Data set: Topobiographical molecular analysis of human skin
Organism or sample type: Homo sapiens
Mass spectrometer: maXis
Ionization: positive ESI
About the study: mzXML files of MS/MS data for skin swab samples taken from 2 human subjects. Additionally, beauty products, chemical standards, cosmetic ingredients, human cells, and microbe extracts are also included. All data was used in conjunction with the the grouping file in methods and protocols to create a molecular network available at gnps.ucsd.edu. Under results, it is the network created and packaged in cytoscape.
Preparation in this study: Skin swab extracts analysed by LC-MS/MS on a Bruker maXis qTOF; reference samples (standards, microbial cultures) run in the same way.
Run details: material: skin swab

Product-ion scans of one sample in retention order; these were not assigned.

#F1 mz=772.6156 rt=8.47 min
117.090 7
119.090 8
121.029 7
133.082 11
151.118 7
173.082 7
175.126 7
177.124 7
185.131 10
188.168 7
227.125 7
251.179 8
297.315 7
317.190 8
384.210 7
397.368 7
405.314 7
465.351 9
755.587 26
756.577 9
768.966 8
772.611 100

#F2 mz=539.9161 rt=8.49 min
115.112 61
117.092 36
173.155 100
175.134 12
214.155 22
231.195 56
232.196 10
233.176 34
241.200 16
243.176 19
269.719 31
270.224 15
272.199 18
289.236 15
291.218 10
298.742 16
301.722 10
327.759 15
347.278 18
356.785 13
405.323 10
539.913 96

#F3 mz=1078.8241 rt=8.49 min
115.111 4
117.093 3
125.094 2
173.152 8
174.154 3
231.198 3
232.199 3
271.160 2
289.231 2
343.171 2
401.743 2
472.045 2
503.975 2
639.462 2
640.951 2
659.827 2
780.543 2
1061.783 3
1062.809 2
1066.148 2
1075.408 2
1078.817 100

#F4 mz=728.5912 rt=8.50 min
157.123 3
173.156 3
185.107 3
253.291 4
297.017 4
313.272 3
337.105 18
341.344 5
342.345 3
353.210 4
383.244 4
388.281 4
413.265 3
458.353 4
459.270 4
515.367 4
611.396 4
692.577 3
711.568 15
712.562 9
713.564 5
728.588 100

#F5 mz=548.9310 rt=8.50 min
115.112 20
117.091 16
173.154 50
174.156 7
175.131 10
214.156 7
231.199 15
233.173 8
243.176 11
269.719 18
272.198 8
289.237 8
298.740 12
299.241 10
327.762 6
539.913 100
540.415 55
540.914 29
542.391 39
542.893 30
543.390 7
548.927 98

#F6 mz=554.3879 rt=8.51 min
115.112 8
117.093 6
159.138 7
173.152 20
174.156 11
214.156 11
231.195 13
243.176 16
272.198 8
272.699 8
289.243 6
301.221 6
340.231 7
542.390 26
542.896 30
543.392 18
543.899 9
550.904 82
551.406 95
551.907 100
552.408 16
554.385 69

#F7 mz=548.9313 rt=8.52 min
115.112 26
117.091 23
173.154 39
174.156 5
231.196 25
233.176 17
243.177 10
269.719 21
272.197 6
289.239 7
298.741 8
301.219 5
327.761 7
330.241 5
356.781 5
539.913 83
540.416 48
540.916 31
541.419 6
542.393 40
542.893 21
548.929 100

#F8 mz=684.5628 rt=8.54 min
133.090 12
151.106 7
173.153 7
177.094 8
177.115 20
179.129 8
196.001 8
239.228 7
253.136 7
293.695 7
298.732 9
310.295 7
330.940 7
338.191 8
475.854 7
512.964 7
564.414 7
667.531 29
668.543 18
669.544 7
682.583 8
684.563 100

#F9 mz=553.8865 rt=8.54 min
107.968 10
115.111 14
159.138 8
173.152 13
214.153 9
243.176 14
272.704 7
301.213 10
301.717 11
330.238 10
347.271 9
427.302 8
542.393 31
542.894 38
543.388 30
543.896 10
550.625 15
550.903 78
551.405 100
551.905 43
552.016 7
553.883 76

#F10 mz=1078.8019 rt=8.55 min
117.089 6
231.196 5
322.799 6
341.167 6
409.302 6
691.520 6
737.349 6
937.556 6
1062.795 6
1073.314 6
1075.698 9
1076.787 6
1078.816 100

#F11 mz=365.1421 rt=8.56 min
151.095 79
231.926 92
244.108 83
284.290 92
291.203 79
303.261 92
350.171 100
358.807 79

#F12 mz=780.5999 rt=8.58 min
115.112 8
117.090 10
135.085 8
173.154 14
227.200 8
233.174 17
255.232 10
289.246 9
307.245 11
312.298 8
327.269 8
337.105 15
341.185 9
356.795 8
487.329 12
499.268 10
642.306 8
773.580 9
774.052 8
777.229 9
778.490 8
780.594 100

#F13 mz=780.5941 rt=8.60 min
115.112 15
117.092 16
173.155 21
175.136 11
220.144 8
231.194 13
277.198 9
289.224 8
337.106 14
389.273 8
465.365 12
467.358 8
506.662 9
548.009 8
674.432 8
747.659 8
760.560 8
773.090 11
777.491 12
778.078 13
778.900 9
780.595 100

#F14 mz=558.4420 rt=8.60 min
103.016 12
107.970 17
111.083 14
117.089 12
125.096 16
133.099 13
166.128 14
173.973 14
175.137 14
211.129 13
255.232 17
285.018 12
287.217 12
302.165 13
313.279 17
357.069 15
367.334 12
499.271 8
543.499 13
555.403 10
555.466 20
558.441 100

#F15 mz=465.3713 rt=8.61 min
111.081 6
151.111 7
164.151 6
183.138 6
197.128 6
225.048 6
233.191 6
239.147 10
247.165 7
299.059 6
311.291 6
330.847 7
351.281 6
386.403 7
391.241 6
421.340 8
444.763 7
447.407 16
449.333 8
451.359 9
463.289 17
465.370 100

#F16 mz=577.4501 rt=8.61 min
115.113 15
117.091 13
173.152 10
175.134 15
227.196 11
231.199 9
250.197 8
269.245 9
269.726 23
272.196 9
298.740 9
365.785 8
367.270 8
414.823 9
415.340 8
443.858 9
568.933 41
569.436 35
569.935 33
572.416 9
575.941 9
577.448 100

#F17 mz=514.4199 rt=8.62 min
105.033 10
123.043 11
129.076 9
177.090 33
181.117 10
215.129 10
226.945 10
235.998 9
287.211 11
377.197 10
377.768 9
383.762 10
421.364 13
437.431 10
445.422 10
479.418 9
494.428 7
495.427 7
497.370 11
512.422 9
514.416 100

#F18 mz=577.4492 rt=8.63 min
115.111 9
117.090 3
173.153 25
175.134 4
233.173 6
269.722 4
272.198 4
272.700 4
298.742 6
301.216 4
356.784 4
429.290 4
511.389 4
537.808 3
568.931 38
569.436 28
569.937 12
570.433 3
571.407 17
571.914 7
575.476 4
577.448 100

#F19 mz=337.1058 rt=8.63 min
141.113 4
266.986 4
277.075 4
303.310 4
317.315 4
337.107 100

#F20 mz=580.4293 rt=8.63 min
115.111 20
117.090 17
173.152 23
174.156 9
214.161 12
231.194 10
232.184 9
243.174 15
269.718 14
272.701 12
291.216 16
293.204 10
307.242 9
568.932 42
569.436 44
569.938 33
570.446 11
571.412 18
577.448 69
577.949 100
578.449 42
580.425 92

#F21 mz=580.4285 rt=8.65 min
115.111 11
117.092 9
173.153 36
214.157 7
231.196 17
233.175 7
243.177 7
269.719 6
289.235 7
298.741 6
299.244 5
301.215 8
568.932 40
569.435 33
569.936 16
571.410 27
571.916 13
572.413 9
577.449 100
577.949 95
578.448 42
580.427 87

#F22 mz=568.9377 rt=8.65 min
115.112 40
116.116 16
117.090 15
173.154 69
175.133 19
214.159 29
231.199 43
232.205 12
233.175 24
243.182 15
251.190 14
267.200 11
269.720 25
270.222 15
289.238 18
291.218 15
298.741 18
327.767 25
328.261 17
480.388 11
521.399 11
568.935 100

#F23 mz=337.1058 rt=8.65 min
150.064 5
162.091 5
245.069 5
249.930 5
319.244 5
337.105 100

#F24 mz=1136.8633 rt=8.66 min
115.114 8
117.093 16
231.194 11
286.843 9
289.234 7
293.209 8
572.105 6
617.384 8
810.577 9
926.509 8
967.623 8
1119.837 7
1136.859 100

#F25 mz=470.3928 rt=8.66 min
129.991 21
175.015 24
197.125 27
238.138 22
260.914 22
277.146 21
291.271 29
385.208 22
429.310 17
468.471 24
470.388 100

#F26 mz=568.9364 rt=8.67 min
115.112 36
117.092 16
173.154 90
174.158 10
175.132 15
214.158 18
231.196 46
232.195 17
233.175 21
243.178 17
251.184 15
269.721 41
270.222 17
272.199 18
272.695 9
290.236 9
291.216 13
298.740 50
301.219 10
327.762 14
405.321 12
568.935 100

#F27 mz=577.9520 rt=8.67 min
115.112 15
117.092 11
173.154 25
174.159 4
175.134 5
231.195 11
233.175 5
243.177 6
269.719 12
289.238 6
298.739 6
299.241 4
327.761 7
356.786 5
568.934 73
569.437 41
569.936 21
570.442 7
571.412 18
571.913 8
572.414 4
577.950 100

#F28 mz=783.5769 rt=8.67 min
115.076 7
115.112 15
117.092 15
173.153 27
175.137 6
231.198 5
232.197 7
233.175 8
255.230 9
260.241 5
289.234 6
347.282 5
768.601 15
772.075 7
780.073 5
780.595 83
780.751 5
781.032 7
781.096 100
781.597 51
781.906 6
783.575 74

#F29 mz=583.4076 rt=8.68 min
115.113 5
173.154 15
214.153 4
231.196 12
233.181 5
243.177 7
244.176 6
255.156 5
272.198 5
272.700 9
301.715 9
487.326 6
571.412 10
571.918 33
572.421 15
572.922 7
579.925 85
580.427 100
580.561 5
580.930 85
581.429 32
583.404 47

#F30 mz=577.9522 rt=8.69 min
115.112 10
117.092 9
173.154 24
174.156 4
175.133 5
231.195 11
233.173 7
243.175 5
269.720 9
289.236 4
298.740 9
327.764 7
328.261 3
356.782 5
568.934 61
569.436 42
569.937 18
570.436 5
571.411 16
571.912 9
572.414 4
577.949 100

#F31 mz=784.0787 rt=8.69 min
115.111 10
117.090 13
173.155 22
175.134 11
227.198 13
232.196 7
233.172 9
255.230 10
365.139 7
570.533 7
601.425 7
769.606 6
772.081 7
772.587 10
780.595 78
781.096 88
781.254 7
781.298 7
781.596 100
781.776 7
782.105 38
784.074 48

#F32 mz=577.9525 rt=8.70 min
115.112 14
117.091 7
173.155 28
175.134 4
214.156 4
231.195 9
233.175 8
243.175 4
269.720 9
272.198 6
291.217 3
298.740 8
327.760 5
330.242 3
568.934 66
569.436 39
569.935 13
570.438 6
571.412 15
571.914 8
572.412 7
577.950 100

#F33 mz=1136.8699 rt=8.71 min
115.112 5
117.092 5
173.153 3
213.179 4
231.192 8
277.920 6
306.953 4
309.284 5
491.970 5
624.771 4
853.411 5
1069.046 13
1119.829 3
1120.844 4
1121.892 3
1134.329 5
1136.860 100

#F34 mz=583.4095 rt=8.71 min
115.112 9
117.091 5
173.152 17
174.157 4
214.154 9
241.120 4
243.178 14
272.196 9
289.235 6
301.219 5
348.284 4
371.237 4
429.280 5
571.413 12
571.912 17
572.418 12
572.912 4
579.925 70
580.427 100
580.928 61
581.429 39
583.407 38

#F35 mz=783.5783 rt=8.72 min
115.113 15
133.087 4
173.153 20
214.156 5
227.201 8
231.195 11
233.177 5
255.231 10
256.236 4
291.212 3
365.140 8
371.242 3
487.329 4
772.573 4
773.571 3
780.595 85
780.750 4
780.789 5
781.096 100
781.234 3
781.599 46
783.575 82

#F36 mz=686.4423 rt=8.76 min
149.135 9
175.139 9
227.199 14
227.239 9
234.181 9
283.235 10
310.280 9
314.741 9
335.222 10
357.155 10
361.716 11
365.169 9
371.089 9
379.245 10
384.334 9
531.354 10
601.511 10
665.463 14
678.910 9
683.517 9
684.506 15
686.434 100

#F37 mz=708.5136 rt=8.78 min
123.940 9
125.098 10
179.121 10
203.138 9
243.177 9
327.079 42
327.286 9
328.082 12
343.248 10
363.173 13
373.093 13
383.140 49
384.142 9
439.202 68
440.205 28
441.205 11
495.264 24
496.265 20
663.452 100
664.457 34
665.467 11
708.510 72

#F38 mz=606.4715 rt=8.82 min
117.093 14
173.153 16
174.159 4
214.118 4
231.193 10
233.172 7
269.722 8
272.193 5
298.742 5
330.241 4
386.293 4
445.312 4
563.385 4
597.954 17
598.370 6
598.452 22
599.955 4
600.436 8
600.949 7
601.429 8
603.473 6
606.468 100

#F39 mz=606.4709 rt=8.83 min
115.114 6
116.115 2
117.092 4
173.154 8
227.196 2
231.196 3
232.200 2
233.174 3
269.723 2
298.736 2
299.244 2
301.214 2
371.239 3
371.272 2
414.819 2
524.453 2
597.954 20
598.454 14
598.954 4
600.437 4
600.936 2
606.468 100

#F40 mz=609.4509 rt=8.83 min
115.113 9
117.093 9
173.154 19
174.158 8
231.194 14
233.173 9
269.720 10
270.219 6
298.737 8
328.251 6
385.798 6
423.358 6
597.955 40
598.452 45
598.959 15
600.427 8
600.933 10
601.430 9
606.468 89
606.969 88
607.473 61
609.449 100

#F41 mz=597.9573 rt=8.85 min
112.088 12
115.112 23
116.113 11
117.090 18
141.113 79
173.155 44
174.156 11
231.197 33
233.175 18
241.120 11
241.198 14
243.179 20
269.717 25
270.223 15
289.235 26
298.742 34
299.243 14
301.218 17
328.763 11
347.278 16
414.827 12
597.951 100

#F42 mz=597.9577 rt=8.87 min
115.112 41
117.093 13
141.114 33
173.154 57
174.158 10
175.133 16
214.153 9
231.196 36
233.177 21
269.718 17
270.222 12
272.199 11
291.216 9
298.744 22
299.243 10
301.225 10
327.766 14
328.261 9
347.280 11
445.318 9
595.422 9
597.956 100

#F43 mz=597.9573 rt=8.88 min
115.112 36
117.092 18
141.114 11
173.155 86
174.157 12
175.135 13
214.157 9
231.195 44
233.174 20
243.178 18
269.719 43
270.220 16
272.198 17
289.234 10
298.741 20
299.244 11
301.218 10
327.763 13
347.278 10
356.781 9
595.435 8
597.956 100

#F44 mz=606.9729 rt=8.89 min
115.112 9
117.092 10
173.154 19
175.133 2
231.197 6
233.174 6
269.718 6
270.220 2
289.238 3
298.741 5
299.241 4
327.762 4
330.239 3
347.277 2
597.955 42
598.457 30
598.958 9
599.460 3
600.431 11
600.935 6
601.434 4
606.971 100

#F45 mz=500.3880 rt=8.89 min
107.968 6
123.938 8
175.016 100
176.019 9
177.089 10
193.025 12
241.197 7
300.178 6
315.173 24
316.172 13
417.801 6
452.964 6
455.325 29
456.349 5
457.339 7
497.372 4
498.448 7

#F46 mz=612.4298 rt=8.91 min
115.111 3
173.154 8
214.155 5
231.197 4
243.176 4
272.200 4
301.216 3
330.238 3
429.280 3
600.431 3
600.936 9
601.434 8
608.945 63
609.449 100
609.948 46
610.449 16
612.427 30

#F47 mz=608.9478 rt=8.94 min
115.111 7
117.092 6
173.153 13
174.157 3
175.131 3
231.194 5
233.174 5
243.176 5
269.720 5
270.221 3
272.197 3
289.237 4
298.742 4
299.242 3
597.955 21
598.456 16
598.961 6
600.430 7
600.933 4
606.470 71
606.971 58
608.946 100

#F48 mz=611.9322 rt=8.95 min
115.113 4
117.091 3
173.154 10
174.157 5
214.156 9
231.194 4
272.192 6
301.222 4
485.346 3
505.341 3
600.427 7
600.936 16
601.925 3
607.970 4
608.860 3
608.947 88
609.447 100
609.948 54
611.926 53

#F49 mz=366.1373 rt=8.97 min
149.131 14
157.101 12
287.025 12
296.859 13
366.140 100

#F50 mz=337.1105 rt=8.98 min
151.072 8
151.095 6
184.892 6
199.154 6
307.995 7
319.283 6
335.173 5
337.106 100

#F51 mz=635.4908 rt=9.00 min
115.112 9
117.093 8
173.154 12
175.133 5
269.718 5
275.225 7
283.267 9
284.265 11
307.239 6
339.284 6
384.331 5
626.979 15
627.469 15
628.280 5
628.504 6
629.962 7
633.434 6
633.491 6
633.578 6
633.590 6
633.789 10
635.488 100

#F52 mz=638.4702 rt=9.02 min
115.110 8
117.091 10
173.153 9
175.132 5
231.199 6
233.175 5
235.160 5
283.265 5
298.739 6
461.321 5
626.979 14
627.474 19
627.974 19
628.469 6
628.998 7
629.952 7
633.889 5
635.486 100
635.988 67
636.305 5
636.494 46
638.469 70

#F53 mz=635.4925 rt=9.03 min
115.076 2
115.112 3
117.090 6
173.154 9
174.157 2
175.132 2
231.197 3
233.174 3
234.180 2
269.720 2
272.200 1
283.262 2
298.741 3
347.284 1
626.975 12
627.475 12
627.980 3
628.484 3
629.458 3
629.955 2
632.528 1
635.491 100

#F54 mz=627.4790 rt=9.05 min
115.112 27
117.091 44
159.136 22
173.154 100
174.156 23
175.133 52
185.137 12
214.156 25
231.195 43
233.176 36
241.139 11
243.176 22
249.201 12
269.721 14
289.239 20
290.228 16
291.219 15
309.221 13
347.279 12
405.319 15
463.355 13
521.412 11

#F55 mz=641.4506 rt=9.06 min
115.113 3
173.154 10
272.199 3
301.721 4
330.239 4
629.454 9
629.955 5
637.967 83
638.469 100
638.972 47
639.471 22
641.446 27

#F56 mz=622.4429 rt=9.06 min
115.114 33
117.090 17
173.156 60
175.134 45
189.151 17
193.145 20
231.195 18
233.175 37
265.254 17
269.726 17
289.232 23
291.214 20
298.742 23
316.225 21
330.742 18
347.283 22
383.279 19
405.330 30
463.346 20
619.522 20
620.447 17
622.436 100

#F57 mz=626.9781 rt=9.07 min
115.112 13
117.092 14
173.155 53
174.159 8
175.134 9
214.156 7
231.196 27
233.174 12
241.204 7
243.178 13
269.719 27
270.219 7
272.197 14
289.236 14
291.217 7
298.741 20
299.240 9
327.759 13
328.262 10
330.238 10
623.487 6
626.976 100

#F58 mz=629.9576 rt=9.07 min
115.111 34
117.092 14
173.154 91
174.156 12
175.133 17
193.145 12
231.195 27
233.174 19
269.719 15
270.226 20
272.197 15
289.235 19
298.741 23
299.240 13
327.761 21
330.240 24
356.785 15
543.383 13
626.977 100
627.477 63
627.981 36
629.959 36

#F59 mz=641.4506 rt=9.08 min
115.113 4
117.094 3
173.153 9
214.156 3
231.195 4
243.173 6
272.196 4
272.699 3
369.262 4
629.454 6
629.956 3
630.459 4
637.967 87
638.470 100
638.970 65
639.468 22
641.449 27

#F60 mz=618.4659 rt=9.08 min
115.111 43
117.091 34
129.053 20
151.116 21
173.155 100
174.159 33
175.134 30
189.044 22
231.198 44
233.175 28
261.723 22
284.213 19
289.238 21
311.121 19
327.253 27
339.292 19
349.260 28
377.787 22
407.301 29
581.432 29
616.478 58
616.947 20

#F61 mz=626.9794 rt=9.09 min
115.113 25
117.091 14
173.154 51
174.157 8
175.133 12
214.156 7
231.195 30
232.197 7
233.175 17
243.176 12
269.720 28
270.221 8
272.199 8
289.236 10
291.217 7
298.740 16
299.240 10
301.218 11
327.763 8
356.780 16
625.458 8
626.976 100

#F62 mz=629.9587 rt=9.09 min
115.113 29
117.092 25
173.154 95
174.157 14
175.134 25
214.157 32
231.196 51
233.174 25
243.177 26
269.720 31
272.198 17
283.261 14
289.237 28
291.214 17
298.739 20
301.219 20
327.760 17
330.239 15
626.974 100
627.478 78
627.979 51
629.957 41

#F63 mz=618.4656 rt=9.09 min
115.113 27
117.094 20
125.092 17
129.056 20
173.153 100
174.158 17
201.111 16
214.153 20
231.197 37
233.176 17
234.177 24
282.242 20
290.230 17
291.212 36
349.258 45
354.935 18
407.307 24
512.847 18
599.457 17
600.447 25
615.941 25
616.475 41
